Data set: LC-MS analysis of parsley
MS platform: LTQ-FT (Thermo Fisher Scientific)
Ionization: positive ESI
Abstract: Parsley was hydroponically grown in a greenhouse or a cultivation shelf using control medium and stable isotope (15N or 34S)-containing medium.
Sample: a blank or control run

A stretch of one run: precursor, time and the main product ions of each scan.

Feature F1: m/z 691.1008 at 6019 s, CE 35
482.0152	12
487.4346	11
499.2510	10
507.4368	8
520.3392	12
575.1242	9
590.7468	8
601.7896	9
627.4965	8
629.4159	8
631.6409	11
645.4444	28
672.5782	100
673.5043	43

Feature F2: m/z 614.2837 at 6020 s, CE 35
271.0112	9
307.2334	6
309.1633	7
315.1207	7
357.2150	6
358.0475	6
415.3463	17
553.5309	6
558.5825	10
567.6016	20
568.5949	14
595.4116	33
596.6239	40
597.4401	100

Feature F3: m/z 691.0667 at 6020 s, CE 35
327.3823	9
501.5361	9
523.7396	16
527.0490	9
591.3289	9
615.6239	9
631.5090	9
632.9500	11
645.7789	24
648.6752	11
655.3179	15
672.6423	100
673.5490	31
680.2653	10

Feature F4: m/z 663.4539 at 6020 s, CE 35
435.7010	3
449.3106	3
496.5348	4
551.3237	49
552.4125	51
575.7726	4
604.5760	5
605.7324	5
606.6509	6
607.3741	100
608.4165	79
620.4532	4
645.5873	22
646.5483	10

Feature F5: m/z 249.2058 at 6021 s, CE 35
81.1177	18
109.0178	39
110.9715	18
115.0489	31
137.1471	41
151.1490	17
172.9711	96
179.0674	20
193.1490	22
205.1357	20
207.9632	27
221.0320	32
231.2013	100
234.1306	24

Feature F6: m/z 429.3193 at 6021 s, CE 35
134.9283	9
185.2051	13
186.1765	10
313.2931	11
316.0443	9
341.0674	76
368.3501	11
369.2841	10
380.2050	11
383.1352	25
393.3034	17
397.1441	16
411.3473	100
412.4072	12

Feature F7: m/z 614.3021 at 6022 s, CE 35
314.9444	9
415.3828	31
501.0787	4
509.3009	12
553.4349	10
557.5031	6
558.5123	9
564.1778	5
567.5798	10
568.4120	6
582.3226	7
595.5469	37
596.5333	37
597.3010	100

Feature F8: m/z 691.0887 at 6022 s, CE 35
309.3528	12
532.6790	18
560.3928	14
588.9046	17
603.2430	14
630.8572	22
632.5266	13
641.1865	12
645.2377	17
646.2779	18
654.7047	23
672.9738	100
673.7864	28
675.0037	16

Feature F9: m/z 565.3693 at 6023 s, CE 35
237.1942	6
253.0965	100
254.1770	10
282.2959	9
295.1458	6
310.3602	8
312.3403	6
504.5938	5
505.5897	8
507.4888	6
529.4996	5
546.8039	37
547.5725	73
548.5261	18

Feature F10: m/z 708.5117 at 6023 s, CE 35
312.7503	16
437.2808	17
525.5851	100
526.3293	51
563.3173	16
607.6154	39
647.5833	35
648.8796	16
661.9034	31
662.7759	23
663.4848	64
689.6782	93
690.5379	69
691.5196	31

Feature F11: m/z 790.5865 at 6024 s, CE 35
309.1458	6
339.3589	5
485.2552	5
503.1819	7
507.3514	7
547.1878	7
564.5700	6
591.2286	100
729.6011	8
730.8975	5
733.1137	10
771.7127	14
772.6514	28
773.4765	33

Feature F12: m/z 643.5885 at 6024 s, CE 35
282.2951	11
283.2036	11
355.4323	10
371.7114	10
408.7865	13
555.4991	22
569.1464	11
585.6335	15
596.7894	21
597.5452	19
607.7033	14
624.5884	43
625.4756	100
626.5385	23
